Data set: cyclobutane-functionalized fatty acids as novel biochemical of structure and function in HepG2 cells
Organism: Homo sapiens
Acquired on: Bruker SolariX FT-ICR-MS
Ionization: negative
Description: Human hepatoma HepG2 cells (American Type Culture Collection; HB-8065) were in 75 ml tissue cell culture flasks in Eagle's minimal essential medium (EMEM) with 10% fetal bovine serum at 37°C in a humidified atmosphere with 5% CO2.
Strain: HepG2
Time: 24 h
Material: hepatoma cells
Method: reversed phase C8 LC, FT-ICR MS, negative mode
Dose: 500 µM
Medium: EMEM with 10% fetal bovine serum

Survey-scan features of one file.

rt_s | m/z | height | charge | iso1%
23 | 827.083 | 1.2e5 | - | -
40 | 649.208 | 6.5e4 | - | -
85 | 827.082 | 7.2e4 | - | -
93 | 827.083 | 7.8e4 | - | -
151 | 827.082 | 1.2e5 | - | -
154 | 671.067 | 1.1e5 | - | -
164 | 671.068 | 9.9e4 | - | -
170 | 671.067 | 1.2e5 | - | -
187 | 649.627 | 1.1e5 | - | -
195 | 827.081 | 1.1e5 | - | -
205 | 827.083 | 1.2e5 | - | -
213 | 671.067 | 8.2e4 | - | -
252 | 827.081 | 9.5e4 | - | -
257 | 671.067 | 1.1e5 | - | -
280 | 671.067 | 1.1e5 | - | -
307 | 827.081 | 1.0e5 | - | -
308 | 1756.678 | 8.7e4 | - | -
316 | 827.083 | 1.0e5 | - | -
330 | 671.068 | 1.1e5 | - | -
339 | 650.439 | 6.0e4 | - | -
364 | 671.067 | 1.1e5 | - | -
378 | 650.142 | 6.7e4 | - | -
402 | 827.083 | 1.3e5 | - | -
434 | 671.067 | 9.2e4 | - | -
437 | 827.084 | 9.2e4 | - | -
449 | 671.067 | 1.1e5 | - | -
468 | 671.068 | 8.8e4 | - | -
473 | 827.083 | 9.7e4 | - | -
486 | 649.550 | 6.5e4 | - | -
489 | 649.986 | 6.3e4 | - | -
500 | 827.084 | 8.9e4 | - | -
509 | 827.083 | 9.0e4 | - | -
519 | 827.082 | 9.0e4 | - | -
524 | 671.067 | 1.0e5 | - | -
550 | 671.068 | 1.4e5 | - | -
553 | 827.082 | 1.2e5 | - | -
605 | 827.082 | 1.2e5 | - | -
612 | 827.083 | 9.6e4 | - | -
621 | 981.097 | 9.9e4 | - | -
624 | 449.144 | 6.1e4 | - | -
632 | 671.067 | 1.1e5 | - | -
647 | 827.082 | 9.3e4 | - | -
664 | 827.083 | 1.1e5 | - | -
671 | 981.097 | 9.1e4 | - | -
688 | 671.068 | 1.0e5 | - | -
699 | 671.068 | 9.4e4 | - | -
705 | 981.099 | 1.0e5 | - | -
718 | 827.083 | 1.1e5 | - | -
732 | 981.096 | 8.5e4 | - | -
739 | 671.067 | 8.3e4 | - | -
748 | 827.081 | 1.1e5 | - | -
752 | 671.067 | 1.2e5 | - | -
777 | 828.553 | 8.4e4 | - | -
780 | 459.196 | 5.6e4 | - | -
789 | 776.525 | 9.6e4 | - | -
797 | 827.083 | 1.0e5 | - | -
804 | 828.556 | 9.7e4 | - | -
807 | 802.539 | 8.8e4 | - | -
809 | 671.067 | 1.2e5 | - | -
810 | 792.519 | 1.1e5 | - | -
824 | 671.068 | 9.5e4 | - | -
824 | 777.530 | 9.2e4 | - | -
827 | 806.571 | 8.4e4 | - | -
846 | 265.146 | 1.4e5 | - | -
849 | 671.067 | 1.2e5 | - | -
872 | 981.097 | 9.5e4 | - | -
872 | 803.543 | 7.5e4 | - | -
880 | 671.067 | 1.1e5 | - | -
885 | 827.082 | 1.1e5 | - | -
887 | 829.556 | 1.1e5 | - | -
888 | 671.067 | 8.9e4 | - | -
896 | 803.543 | 8.5e4 | - | -
901 | 777.530 | 1.2e5 | - | -
912 | 777.528 | 9.4e4 | - | -
916 | 750.511 | 8.0e4 | - | -
917 | 749.563 | 8.8e4 | - | -
918 | 671.068 | 1.1e5 | - | -
925 | 750.512 | 9.9e4 | - | -
925 | 311.166 | 8.9e4 | - | -
925 | 803.543 | 1.0e5 | - | -
927 | 827.082 | 9.6e4 | - | -
935 | 671.067 | 1.3e5 | - | -
939 | 749.564 | 8.0e4 | - | -
940 | 807.574 | 9.3e4 | - | -
954 | 375.227 | 1.0e5 | - | -
958 | 341.267 | 9.9e4 | - | -
959 | 293.177 | 9.8e4 | - | -
964 | 387.229 | 1.1e5 | - | -
975 | 827.082 | 1.1e5 | - | -
977 | 747.548 | 1.1e5 | - | -
985 | 597.441 | 1.1e5 | - | -
985 | 367.185 | 6.6e4 | - | -
988 | 297.241 | 1.2e5 | - | -
992 | 650.066 | 8.6e4 | - | -
995 | 641.436 | 1.2e5 | - | -
1002 | 808.577 | 7.6e4 | - | -
1004 | 749.563 | 1.1e5 | - | -
1004 | 981.100 | 9.0e4 | - | -
1011 | 445.311 | 9.0e4 | - | -
1016 | 750.511 | 1.2e5 | - | -
1019 | 512.291 | 1.1e5 | - | -
1025 | 855.571 | 1.2e5 | - | -
1030 | 749.563 | 1.2e5 | - | -
1032 | 339.197 | 8.5e4 | - | -
1036 | 827.082 | 1.1e5 | - | -
1037 | 804.557 | 8.8e4 | - | -
1038 | 671.067 | 1.3e5 | - | -
1038 | 359.232 | 1.1e5 | - | -
1040 | 326.275 | 8.2e4 | - | -
1044 | 539.309 | 7.0e4 | - | -
1052 | 538.306 | 1.3e5 | - | -
1053 | 452.264 | 8.5e4 | - | -
1055 | 827.082 | 1.1e5 | - | -
1055 | 150.763 | 8.3e4 | - | -
1059 | 830.561 | 9.2e4 | - | -
1059 | 361.229 | 5.6e4 | - | -
1060 | 323.256 | 1.2e5 | - | -
1062 | 804.557 | 7.0e4 | - | -
1076 | 159.435 | 9.8e4 | - | -
1077 | 478.294 | 1.4e5 | - | -
1079 | 671.067 | 1.2e5 | - | -
1080 | 339.230 | 1.1e5 | - | -
1084 | 750.511 | 8.2e4 | - | -
1085 | 648.839 | 6.9e4 | - | -
1094 | 827.082 | 1.2e5 | - | -
1099 | 489.294 | 7.7e4 | - | -
1099 | 427.259 | 6.8e4 | - | -
1105 | 830.559 | 8.9e4 | - | -
1107 | 808.577 | 9.0e4 | - | -
1111 | 671.067 | 1.2e5 | - | -
1114 | 649.251 | 8.0e4 | - | -
1116 | 858.600 | 7.6e4 | - | -
1120 | 830.559 | 1.4e5 | - | -
1120 | 375.271 | 1.0e5 | - | -
1125 | 396.294 | 1.1e5 | - | -
1125 | 379.260 | 9.1e4 | - | -
1135 | 401.286 | 1.2e5 | - | -
1138 | 808.577 | 1.4e5 | - | -
1141 | 303.231 | 1.3e5 | - | -
1141 | 411.286 | 7.5e4 | - | -
1141 | 854.508 | 7.4e4 | - | -
1145 | 804.556 | 1.1e5 | - | -
1147 | 540.311 | 9.9e4 | - | -
1150 | 542.327 | 9.1e4 | - | -
1153 | 804.557 | 1.3e5 | - | -
1153 | 830.558 | 1.2e5 | - | -
1155 | 540.311 | 1.4e5 | - | -
1155 | 540.331 | 1.3e5 | - | -
1155 | 180.115 | 9.8e4 | - | -
1162 | 981.097 | 9.9e4 | - | -
1164 | 160.107 | 1.3e5 | - | -
1165 | 975.611 | 1.0e5 | - | -
1166 | 827.082 | 1.2e5 | - | -
1175 | 268.874 | 7.3e4 | - | -
1177 | 806.551 | 1.1e5 | - | -
1177 | 747.548 | 9.2e4 | - | -
1177 | 397.269 | 6.8e4 | - | -
1179 | 465.294 | 1.3e5 | - | -
1179 | 858.600 | 1.0e5 | - | -
1181 | 764.525 | 1.0e5 | - | -
1182 | 791.543 | 1.2e5 | - | -
1186 | 854.508 | 1.0e5 | - | -
1193 | 827.082 | 1.3e5 | - | -
1196 | 750.511 | 1.0e5 | - | -
1196 | 858.598 | 9.0e4 | - | -
1200 | 854.508 | 1.0e5 | - | -
1200 | 499.351 | 9.4e4 | - | -
1202 | 817.559 | 1.1e5 | - | -
1204 | 806.591 | 1.2e5 | - | -
1205 | 803.543 | 1.4e5 | - | -
1206 | 844.545 | 9.7e4 | - | -
1208 | 749.563 | 8.6e4 | - | -
1211 | 817.559 | 1.2e5 | - | -
1212 | 747.547 | 8.6e4 | - | -
1212 | 854.508 | 7.1e4 | - | -
1213 | 805.558 | 1.2e5 | - | -
1218 | 806.591 | 1.0e5 | - | -
1222 | 671.067 | 1.3e5 | - | -
1222 | 827.082 | 1.2e5 | - | -
1224 | 459.196 | 7.2e4 | - | -
1225 | 435.321 | 6.0e4 | - | -
1227 | 501.306 | 1.3e5 | - | -
1228 | 818.534 | 1.0e5 | - | -
1228 | 817.558 | 1.1e5 | - | -
1231 | 846.563 | 1.2e5 | - | -
1231 | 820.550 | 1.2e5 | - | -
1232 | 747.548 | 1.1e5 | - | -
1233 | 765.530 | 1.1e5 | - | -
1233 | 831.573 | 7.4e4 | - | -
1234 | 649.243 | 8.2e4 | - | -
1237 | 806.591 | 1.1e5 | - | -
1242 | 806.551 | 1.3e5 | - | -
1243 | 858.599 | 1.1e5 | - | -
1249 | 793.522 | 1.2e5 | - | -
1253 | 818.533 | 1.1e5 | - | -
1253 | 880.584 | 9.4e4 | - | -
1256 | 268.874 | 1.0e5 | - | -
1263 | 827.083 | 1.1e5 | - | -
1263 | 818.535 | 1.0e5 | - | -
1267 | 671.067 | 1.2e5 | - | -
1271 | 792.519 | 8.4e4 | - | -
1272 | 858.599 | 1.3e5 | - | -
1277 | 568.529 | 1.1e5 | - | -
1279 | 515.321 | 8.6e4 | - | -
1280 | 778.542 | 9.0e4 | - | -
1280 | 775.578 | 7.7e4 | - | -
1284 | 847.567 | 1.3e5 | - | -
1284 | 874.556 | 1.1e5 | - | -
1287 | 842.568 | 8.1e4 | - | -
1289 | 671.067 | 1.2e5 | - | -
1291 | 827.082 | 1.3e5 | - | -
1291 | 818.536 | 7.8e4 | - | -
1292 | 806.591 | 1.1e5 | - | -
1295 | 764.526 | 8.1e4 | - | -
1296 | 775.578 | 1.0e5 | - | -
1296 | 777.529 | 9.7e4 | - | -
1296 | 268.202 | 5.8e4 | - | -
1297 | 625.383 | 6.2e4 | - | -
1301 | 981.098 | 9.0e4 | - | -
1303 | 872.577 | 8.7e4 | - | -
1304 | 847.565 | 1.2e5 | - | -
1311 | 671.068 | 1.4e5 | - | -
1311 | 618.540 | 8.7e4 | - | -
1314 | 1083.838 | 1.1e5 | - | -
1316 | 595.584 | 1.1e5 | - | -
1316 | 655.574 | 1.0e5 | - | -
1317 | 655.590 | 1.0e5 | - | -
1325 | 847.565 | 1.1e5 | - | -
1325 | 459.196 | 5.8e4 | - | -
1329 | 875.505 | 9.9e4 | - | -
1331 | 855.570 | 1.2e5 | - | -
1332 | 776.526 | 1.3e5 | - | -
1333 | 776.581 | 1.2e5 | - | -
1333 | 816.554 | 7.7e4 | - | -
1334 | 829.557 | 1.2e5 | - | -
1337 | 885.465 | 1.4e5 | - | -
1337 | 671.067 | 1.2e5 | - | -
1340 | 805.539 | 1.4e5 | - | -
1341 | 806.591 | 1.1e5 | - | -
1343 | 268.874 | 7.0e4 | - | -
1345 | 802.539 | 8.9e4 | - | -
1346 | 276.875 | 9.3e4 | - | -
1347 | 804.524 | 1.0e5 | - | -
1351 | 905.549 | 1.1e5 | - | -
1353 | 862.512 | 9.1e4 | - | -
1355 | 807.557 | 1.2e5 | - | -
1355 | 827.082 | 1.1e5 | - | -
1355 | 856.584 | 8.8e4 | - | -
1356 | 776.582 | 1.0e5 | - | -
1356 | 268.874 | 5.6e4 | - | -
1357 | 805.578 | 1.2e5 | - | -
1357 | 774.510 | 8.5e4 | - | -
1358 | 277.209 | 5.3e4 | - | -
1358 | 268.537 | 9.0e4 | - | -
1359 | 821.518 | 8.9e4 | - | -
1360 | 913.494 | 1.4e5 | - | -
1361 | 826.539 | 1.0e5 | - | -
1364 | 704.470 | 7.6e4 | - | -
1367 | 774.508 | 1.1e5 | - | -
1368 | 877.520 | 1.0e5 | - | -
1374 | 276.875 | 5.5e4 | - | -
1376 | 981.099 | 8.0e4 | - | -
1379 | 903.533 | 1.3e5 | - | -
1382 | 753.571 | 9.6e4 | - | -
1392 | 297.278 | 1.0e5 | - | -
1394 | 941.521 | 1.3e5 | - | -
1397 | 745.532 | 1.1e5 | - | -
1399 | 830.590 | 1.0e5 | - | -
1399 | 856.584 | 9.5e4 | - | -
1399 | 276.875 | 8.4e4 | - | -
1400 | 808.577 | 1.1e5 | - | -
1401 | 956.532 | 1.4e5 | 1 | 83
1401 | 297.278 | 1.0e5 | - | -
1402 | 723.484 | 1.1e5 | - | -
1402 | 881.493 | 1.0e5 | - | -
1403 | 268.874 | 6.3e4 | - | -
1405 | 805.539 | 1.4e5 | - | -
1405 | 689.461 | 1.2e5 | - | -
1406 | 828.516 | 1.3e5 | - | -
1408 | 784.529 | 1.2e5 | - | -
1409 | 832.589 | 1.1e5 | - | -
1409 | 745.531 | 8.8e4 | - | -
1412 | 775.578 | 1.2e5 | - | -
1412 | 827.082 | 1.2e5 | - | -
1413 | 745.484 | 1.0e5 | - | -
1413 | 885.538 | 8.1e4 | - | -
1413 | 268.874 | 6.4e4 | - | -
1417 | 805.539 | 1.3e5 | - | -
1417 | 704.471 | 1.1e5 | - | -
1418 | 268.537 | 8.9e4 | - | -
1420 | 734.458 | 9.9e4 | - | -
1420 | 811.548 | 8.9e4 | - | -
1420 | 285.851 | 8.8e4 | - | -
1422 | 771.500 | 1.1e5 | - | -
1423 | 805.578 | 1.3e5 | - | -
1423 | 872.539 | 8.0e4 | - | -
1423 | 780.547 | 7.3e4 | - | -
1424 | 276.875 | 6.4e4 | - | -
1427 | 835.503 | 1.3e5 | - | -
1427 | 402.297 | 6.1e4 | - | -
1434 | 805.539 | 1.3e5 | - | -
1435 | 833.589 | 1.1e5 | - | -
1436 | 830.590 | 8.4e4 | - | -
1438 | 795.495 | 1.1e5 | - | -
1443 | 681.517 | 9.7e4 | - | -
1445 | 805.578 | 1.1e5 | - | -
1446 | 715.476 | 8.0e4 | - | -
1447 | 984.561 | 1.1e5 | - | -
1452 | 627.442 | 8.7e4 | - | -
1452 | 897.523 | 7.8e4 | - | -
1452 | 722.480 | 7.8e4 | - | -
1454 | 719.488 | 9.5e4 | - | -
1455 | 866.507 | 1.4e5 | - | -
1455 | 554.469 | 1.1e5 | - | -
1456 | 262.198 | 8.1e4 | - | -
1457 | 795.493 | 1.3e5 | - | -
1457 | 859.488 | 1.2e5 | - | -
1457 | 807.557 | 1.0e5 | - | -
1458 | 580.484 | 1.3e5 | - | -
1460 | 286.523 | 8.6e4 | - | -
1461 | 832.574 | 1.3e5 | - | -
1463 | 775.514 | 9.5e4 | - | -
1463 | 809.496 | 9.3e4 | - | -
1463 | 245.506 | 8.6e4 | - | -
1463 | 776.527 | 6.8e4 | - | -
1464 | 799.529 | 1.0e5 | - | -
1464 | 660.448 | 9.4e4 | - | -
1467 | 682.520 | 1.2e5 | - | -
1468 | 761.548 | 1.3e5 | - | -
1468 | 734.537 | 8.4e4 | - | -
1469 | 1646.058 | 1.2e5 | - | -
1470 | 278.523 | 7.5e4 | - | -
1471 | 177.120 | 7.1e4 | - | -
1472 | 801.528 | 1.3e5 | - | -
1472 | 981.098 | 8.9e4 | - | -
1472 | 442.768 | 8.2e4 | - | -
1474 | 899.540 | 1.2e5 | - | -
1474 | 834.555 | 1.1e5 | - | -
1475 | 864.534 | 1.2e5 | - | -
1478 | 775.512 | 8.8e4 | - | -
1479 | 805.579 | 1.0e5 | - | -
1479 | 734.536 | 8.7e4 | - | -
1479 | 649.685 | 7.9e4 | - | -
1481 | 253.526 | 6.5e4 | - | -
1481 | 696.283 | 1.3e5 | - | -
1481 | 789.553 | 8.0e4 | - | -
1481 | 708.534 | 7.7e4 | - | -
1482 | 262.198 | 1.1e5 | - | -
1482 | 568.485 | 8.5e4 | - | -
1485 | 786.564 | 1.3e5 | - | -
1485 | 832.590 | 9.3e4 | - | -
1485 | 282.879 | 5.8e4 | - | -
1487 | 721.487 | 1.2e5 | - | -
1487 | 857.586 | 1.0e5 | - | -
1488 | 659.452 | 1.1e5 | - | -
1488 | 278.187 | 9.4e4 | - | -
1488 | 287.195 | 9.1e4 | - | -
1489 | 249.182 | 1.3e5 | - | -
1489 | 872.576 | 1.2e5 | - | -
1490 | 834.485 | 1.3e5 | - | -
1494 | 762.462 | 8.7e4 | - | -
1494 | 876.598 | 8.4e4 | - | -
1495 | 849.527 | 1.0e5 | - | -
1498 | 953.202 | 9.9e4 | - | -
1498 | 788.474 | 9.8e4 | - | -
1499 | 951.204 | 1.2e5 | - | -
1499 | 700.477 | 1.2e5 | - | -
1499 | 981.100 | 1.0e5 | - | -
1499 | 832.574 | 1.4e5 | - | -
1500 | 872.578 | 1.3e5 | - | -
1502 | 711.504 | 1.2e5 | 1 | 61
1504 | 1647.065 | 8.8e4 | 1 | 123
1506 | 808.577 | 9.4e4 | - | -
1506 | 443.776 | 8.5e4 | - | -
1508 | 600.493 | 1.1e5 | - | -
1508 | 194.176 | 6.9e4 | - | -
1508 | 776.525 | 1.2e5 | - | -
1508 | 828.544 | 1.1e5 | - | -
1508 | 1627.999 | 1.1e5 | - | -
1509 | 582.510 | 9.9e4 | - | -
1509 | 711.562 | 8.4e4 | - | -
1511 | 789.563 | 1.2e5 | - | -
1514 | 661.491 | 1.3e5 | - | -
1515 | 804.535 | 1.2e5 | - | -
1515 | 848.557 | 9.5e4 | - | -
1516 | 814.576 | 1.1e5 | - | -
1516 | 812.513 | 1.1e5 | - | -
1516 | 774.509 | 9.5e4 | - | -
1516 | 147.709 | 7.9e4 | - | -
1517 | 1524.025 | 1.3e5 | - | -
1517 | 287.867 | 1.1e5 | - | -
1517 | 687.506 | 1.3e5 | - | -
1517 | 738.536 | 1.0e5 | - | -
1517 | 1499.018 | 8.3e4 | - | -
1519 | 369.250 | 9.3e4 | - | -
1520 | 382.257 | 9.3e4 | - | -
1522 | 584.516 | 1.2e5 | - | -
1522 | 585.463 | 1.1e5 | - | -
1523 | 747.499 | 1.0e5 | - | -
1523 | 1656.036 | 9.3e4 | - | -
